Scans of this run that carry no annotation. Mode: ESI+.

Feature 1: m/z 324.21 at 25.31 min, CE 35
strong (>30%): 268.12
weak (<5%): 212.00 314.91

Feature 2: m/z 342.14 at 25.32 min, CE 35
strong (>30%): 179.98
weak (<5%): 307.54 324.12 333.04

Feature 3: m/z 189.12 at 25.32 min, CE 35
strong (>30%): 85.84
weak (<5%): 160.88

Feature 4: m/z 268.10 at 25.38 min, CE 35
strong (>30%): 135.91

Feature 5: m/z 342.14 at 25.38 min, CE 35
strong (>30%): 180.08
medium (5-30%): 323.98
weak (<5%): 332.89

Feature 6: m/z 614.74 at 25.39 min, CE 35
strong (>30%): 596.28 597.34
medium (5-30%): 276.26 278.30 403.16 411.25 412.45 514.31 530.07 548.38 552.29 553.28 571.14 583.50

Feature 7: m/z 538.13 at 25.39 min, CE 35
strong (>30%): 333.97 335.09 409.07 410.17
medium (5-30%): 231.03 232.00 307.06 520.31 521.14
weak (<5%): 306.07 318.10 464.06 521.93 530.12

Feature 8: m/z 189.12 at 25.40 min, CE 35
strong (>30%): 85.88
weak (<5%): 160.77

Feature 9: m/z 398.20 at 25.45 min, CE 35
strong (>30%): 249.06 267.07
medium (5-30%): 243.04 261.10 285.14 362.26 380.21
weak (<5%): 213.00 221.14 239.13 251.18 265.09 381.29

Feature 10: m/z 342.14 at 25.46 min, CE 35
strong (>30%): 179.98
weak (<5%): 226.96 324.21 333.06

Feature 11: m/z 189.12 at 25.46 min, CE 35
strong (>30%): 85.90

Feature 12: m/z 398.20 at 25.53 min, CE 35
strong (>30%): 249.06 267.15
medium (5-30%): 243.07 362.23 380.11
weak (<5%): 197.09 221.16 239.15 261.19 265.09 285.21 381.10 387.16 388.87

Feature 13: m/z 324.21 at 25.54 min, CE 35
strong (>30%): 109.87 194.99 213.12 269.14 290.22 308.14
medium (5-30%): 137.84 250.93 268.26 270.21
weak (<5%): 167.09 189.05 314.19 317.16

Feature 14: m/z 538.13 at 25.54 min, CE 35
strong (>30%): 334.06 334.99 409.05 410.16
medium (5-30%): 232.06 306.06 307.06 318.10 520.55 521.24
weak (<5%): 230.78 317.15 440.30 529.75

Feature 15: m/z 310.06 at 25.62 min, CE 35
strong (>30%): 292.02
weak (<5%): 235.05

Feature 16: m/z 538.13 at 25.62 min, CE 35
strong (>30%): 334.03 409.05
medium (5-30%): 231.06 305.98 520.10
weak (<5%): 317.13

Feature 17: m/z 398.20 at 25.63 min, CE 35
strong (>30%): 249.05 267.12
medium (5-30%): 243.06 261.10 362.26 380.22
weak (<5%): 221.02 235.12 239.16 285.12 354.67 387.13 388.70

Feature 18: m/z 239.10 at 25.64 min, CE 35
strong (>30%): 135.92 221.96

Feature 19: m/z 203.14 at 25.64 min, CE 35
strong (>30%): 85.87
weak (<5%): 184.95

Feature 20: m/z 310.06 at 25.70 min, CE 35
strong (>30%): 291.97

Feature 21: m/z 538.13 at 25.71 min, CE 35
strong (>30%): 333.99 409.08
medium (5-30%): 231.05 306.10 317.08 520.09

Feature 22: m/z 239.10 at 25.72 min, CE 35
strong (>30%): 135.92 221.96
weak (<5%): 220.94

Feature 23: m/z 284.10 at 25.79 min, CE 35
strong (>30%): 151.91
weak (<5%): 168.92

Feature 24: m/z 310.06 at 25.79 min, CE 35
strong (>30%): 292.01

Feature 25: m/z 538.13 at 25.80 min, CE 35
strong (>30%): 334.08 409.07
medium (5-30%): 231.08 305.99 520.09
weak (<5%): 317.09 429.46 530.64

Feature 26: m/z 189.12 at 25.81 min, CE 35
strong (>30%): 85.90

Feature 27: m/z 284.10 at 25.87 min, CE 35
strong (>30%): 151.91
weak (<5%): 169.02

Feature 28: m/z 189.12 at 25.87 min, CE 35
strong (>30%): 85.86

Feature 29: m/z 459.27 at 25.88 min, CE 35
strong (>30%): 346.19 442.29
medium (5-30%): 197.04 328.32 329.17 441.30
weak (<5%): 156.98 214.14 310.17 311.28 312.24 400.11 424.44 425.26

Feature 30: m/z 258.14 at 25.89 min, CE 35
strong (>30%): 128.95
medium (5-30%): 83.89 240.12
weak (<5%): 249.01

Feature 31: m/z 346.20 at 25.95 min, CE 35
strong (>30%): 148.00 198.98
medium (5-30%): 170.99 232.13 328.20
weak (<5%): 130.00 157.07 197.01 214.11 215.09 288.63 329.22 336.44 337.37

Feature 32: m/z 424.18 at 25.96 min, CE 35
strong (>30%): 226.99 406.23
medium (5-30%): 209.01 359.16 387.13 388.09 405.26 415.55
weak (<5%): 167.02 177.09 210.91 340.22 399.82 414.63

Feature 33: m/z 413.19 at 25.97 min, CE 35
strong (>30%): 251.17
medium (5-30%): 162.92 234.18 395.36 396.28
weak (<5%): 329.23 404.08

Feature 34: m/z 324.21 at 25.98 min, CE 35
strong (>30%): 268.14
weak (<5%): 212.06 306.16 314.95

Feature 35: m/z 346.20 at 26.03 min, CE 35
strong (>30%): 147.92 199.00
medium (5-30%): 171.10 232.17 328.18
weak (<5%): 129.89 213.01 215.10 288.82 336.47 337.45

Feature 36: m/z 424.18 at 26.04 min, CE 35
strong (>30%): 226.96
medium (5-30%): 209.03 359.22 387.21 388.23 405.20 406.18
weak (<5%): 211.01 340.29 403.60 407.27 414.47 415.50 418.48

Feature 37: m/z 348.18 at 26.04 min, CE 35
strong (>30%): 242.96 330.00
medium (5-30%): 105.92 148.00 200.01 225.03 312.15
weak (<5%): 146.97 199.01 200.98 215.04 260.95 331.07 338.91

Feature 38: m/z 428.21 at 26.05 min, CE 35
strong (>30%): 213.10
medium (5-30%): 411.23
weak (<5%): 410.15 418.86

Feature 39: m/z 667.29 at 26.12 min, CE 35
strong (>30%): 261.13
medium (5-30%): 631.01 648.62 649.40
weak (<5%): 425.40 441.47 443.17 463.51 474.39 486.22 503.24 553.70 577.02 600.61

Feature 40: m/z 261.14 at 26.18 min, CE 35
strong (>30%): 147.92
medium (5-30%): 85.87 129.88 243.06
weak (<5%): 215.13 225.91 243.97

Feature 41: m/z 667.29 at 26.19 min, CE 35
strong (>30%): 261.17
medium (5-30%): 443.14 630.70 648.39 649.15
weak (<5%): 566.67 612.57 634.85 650.22

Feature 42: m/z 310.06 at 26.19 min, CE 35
strong (>30%): 291.98

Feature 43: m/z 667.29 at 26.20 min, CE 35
strong (>30%): 261.12 262.15 650.27
medium (5-30%): 340.12 424.40 493.67 562.73 620.40 624.08 635.53 649.51 651.41 652.13 658.95

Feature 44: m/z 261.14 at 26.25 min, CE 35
strong (>30%): 147.91
medium (5-30%): 85.96 243.00
weak (<5%): 129.96 215.11 225.98

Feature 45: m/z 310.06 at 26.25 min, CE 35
strong (>30%): 292.01
weak (<5%): 300.86

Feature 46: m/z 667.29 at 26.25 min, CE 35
strong (>30%): 261.07
medium (5-30%): 443.14 648.65 649.39
weak (<5%): 243.10 454.95 526.84 585.63 600.53

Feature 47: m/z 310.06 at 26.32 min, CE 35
strong (>30%): 291.99
weak (<5%): 300.47

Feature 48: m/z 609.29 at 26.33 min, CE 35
strong (>30%): 203.03 591.11
medium (5-30%): 226.92 309.36 333.87 351.20 430.51 463.11 555.60 573.46 583.93 587.32 592.27 593.30

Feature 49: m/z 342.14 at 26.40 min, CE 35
strong (>30%): 179.98

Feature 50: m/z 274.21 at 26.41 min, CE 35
strong (>30%): 128.96 161.06 197.10 242.19 256.14
medium (5-30%): 83.91 144.06 224.14 257.19 264.87
weak (<5%): 171.05 199.08 225.11 228.12

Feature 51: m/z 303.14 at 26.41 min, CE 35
strong (>30%): 285.11
medium (5-30%): 109.92 156.03
weak (<5%): 137.92 172.08 257.11 293.82

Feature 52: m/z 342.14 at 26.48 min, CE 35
strong (>30%): 179.99

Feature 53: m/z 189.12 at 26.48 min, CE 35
strong (>30%): 85.91

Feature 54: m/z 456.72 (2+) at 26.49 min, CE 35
strong (>30%): 327.69 438.58 447.71 696.38
medium (5-30%): 216.04 217.14 385.10 448.33 528.33 557.31 583.37 654.44 692.25 697.34

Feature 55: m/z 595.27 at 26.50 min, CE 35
strong (>30%): 189.05 577.07
medium (5-30%): 546.11 578.44
weak (<5%): 226.93 403.48 454.85 479.43 480.80 496.80 515.10 534.36 541.55 566.99

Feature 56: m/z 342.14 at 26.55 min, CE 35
strong (>30%): 179.98

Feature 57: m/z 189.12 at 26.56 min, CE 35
strong (>30%): 85.86

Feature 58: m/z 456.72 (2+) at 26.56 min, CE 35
strong (>30%): 327.70 438.66 447.77 696.40
medium (5-30%): 216.00 217.14 259.04 385.25 397.16 528.31 583.38 654.43 692.41 697.34

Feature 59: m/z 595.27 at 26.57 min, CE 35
strong (>30%): 189.01 545.82 577.33
medium (5-30%): 486.87 505.07 538.49 566.90 571.09 576.58 585.69
weak (<5%): 466.48 541.45 559.20 578.36

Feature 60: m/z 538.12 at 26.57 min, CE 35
strong (>30%): 333.99 409.07
medium (5-30%): 231.10 306.00 317.10 520.18
weak (<5%): 519.52

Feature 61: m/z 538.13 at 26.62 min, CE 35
strong (>30%): 333.99 409.11
medium (5-30%): 230.97 306.04 316.96 520.07

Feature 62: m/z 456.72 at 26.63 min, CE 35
strong (>30%): 327.72 438.64 447.73
medium (5-30%): 213.07 216.09 217.10 230.16 330.22 338.12 385.25 388.35 397.23 435.18
weak (<5%): 429.78

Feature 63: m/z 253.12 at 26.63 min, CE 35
strong (>30%): 119.89 181.98 235.03
medium (5-30%): 207.06
weak (<5%): 243.71

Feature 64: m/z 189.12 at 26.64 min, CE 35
strong (>30%): 85.91
weak (<5%): 170.92

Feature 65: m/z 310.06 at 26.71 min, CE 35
strong (>30%): 292.04
medium (5-30%): 293.08

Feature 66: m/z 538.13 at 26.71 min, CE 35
strong (>30%): 334.04 409.05
medium (5-30%): 230.95 306.07 520.19
weak (<5%): 317.04

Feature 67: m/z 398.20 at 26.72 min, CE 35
strong (>30%): 249.06 267.08
medium (5-30%): 243.07 261.13 362.20 380.20
weak (<5%): 221.02 239.18 265.08 285.16

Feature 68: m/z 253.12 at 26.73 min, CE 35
strong (>30%): 119.91 181.94 235.02
medium (5-30%): 207.03

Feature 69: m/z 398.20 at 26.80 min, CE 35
strong (>30%): 249.10 267.07
medium (5-30%): 243.12 285.14 362.19 380.20
weak (<5%): 221.07 239.09 261.15

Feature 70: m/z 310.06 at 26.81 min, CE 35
strong (>30%): 292.01
medium (5-30%): 293.09
weak (<5%): 234.98

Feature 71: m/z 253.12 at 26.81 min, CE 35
strong (>30%): 119.90 181.98 235.00
medium (5-30%): 206.96

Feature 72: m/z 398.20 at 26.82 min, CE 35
strong (>30%): 250.08 267.05 268.07
medium (5-30%): 243.06 244.18 249.08 260.96 285.17 286.20 362.31 363.21 380.35 381.19
weak (<5%): 306.72

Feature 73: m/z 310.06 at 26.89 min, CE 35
strong (>30%): 291.98
weak (<5%): 293.14

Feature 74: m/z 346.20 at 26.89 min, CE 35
strong (>30%): 147.94 199.06
medium (5-30%): 171.07 288.65
weak (<5%): 129.95 289.26 328.20 336.99 338.07

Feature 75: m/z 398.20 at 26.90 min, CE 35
strong (>30%): 249.06 267.06
medium (5-30%): 243.12 261.10 362.21 380.19
weak (<5%): 221.05 239.17 285.13 391.57

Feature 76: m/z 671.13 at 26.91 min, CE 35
strong (>30%): 539.08 653.08
medium (5-30%): 521.12 636.18 654.11
weak (<5%): 510.99 617.92 635.29

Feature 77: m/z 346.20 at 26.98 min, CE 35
strong (>30%): 147.93 198.98
medium (5-30%): 129.84 171.00 232.16 328.10
weak (<5%): 157.06 215.13 329.19 337.06

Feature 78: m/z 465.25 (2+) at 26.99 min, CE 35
strong (>30%): 373.25
medium (5-30%): 259.17 406.26 745.43
weak (<5%): 231.12 295.15 364.27 447.33 456.23

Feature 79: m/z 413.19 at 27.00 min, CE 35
strong (>30%): 234.17 251.09
medium (5-30%): 162.99 396.17
weak (<5%): 329.23 395.19

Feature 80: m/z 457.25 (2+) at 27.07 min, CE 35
strong (>30%): 357.19 713.42
medium (5-30%): 200.90 328.09 439.21 448.26
weak (<5%): 173.14 421.08 435.20

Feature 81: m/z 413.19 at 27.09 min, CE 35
strong (>30%): 251.14
medium (5-30%): 162.91 234.13 395.01 396.18
weak (<5%): 329.18 377.17

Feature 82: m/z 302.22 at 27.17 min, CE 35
strong (>30%): 155.98 172.06 253.15 270.17 285.16
medium (5-30%): 129.92 189.04 242.15 243.24 260.10 268.19 284.04
weak (<5%): 183.05 292.90

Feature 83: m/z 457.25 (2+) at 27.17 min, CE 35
strong (>30%): 357.18 448.13 713.36
medium (5-30%): 200.98 327.87 438.94
weak (<5%): 173.09 435.46 440.03 545.25 654.36

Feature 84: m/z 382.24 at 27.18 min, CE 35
strong (>30%): 155.94
medium (5-30%): 109.97 347.18 364.15
weak (<5%): 207.03 235.00 269.26 369.92 373.32

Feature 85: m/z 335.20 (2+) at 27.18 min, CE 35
strong (>30%): 215.98 454.32
medium (5-30%): 198.97 317.15 326.61
weak (<5%): 181.00 198.11 455.43

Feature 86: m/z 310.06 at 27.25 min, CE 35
strong (>30%): 292.00

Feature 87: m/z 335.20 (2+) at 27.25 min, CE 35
strong (>30%): 215.97 454.32
medium (5-30%): 180.92 199.02 326.71
weak (<5%): 104.93 197.99 317.16 326.07 455.36

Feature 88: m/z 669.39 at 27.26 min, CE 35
strong (>30%): 454.31
medium (5-30%): 308.08 326.23 436.38
weak (<5%): 523.38 652.38

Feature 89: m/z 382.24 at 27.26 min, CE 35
strong (>30%): 155.95
medium (5-30%): 109.87 234.95 347.20 364.19
weak (<5%): 253.07 269.25 346.23 369.88 373.06

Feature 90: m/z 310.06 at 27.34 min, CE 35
strong (>30%): 292.02

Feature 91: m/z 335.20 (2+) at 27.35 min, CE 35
strong (>30%): 215.95 454.32
medium (5-30%): 198.94 317.17 326.07 326.69
weak (<5%): 181.00 198.00

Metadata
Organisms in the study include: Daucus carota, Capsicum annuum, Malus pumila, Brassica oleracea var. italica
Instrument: LTQ-FT (Thermo Fisher Scientific)
Sample: isolate: KDRI2022_SE62_KP009; organism: Capsicum annuum; tissue: fruit
Project: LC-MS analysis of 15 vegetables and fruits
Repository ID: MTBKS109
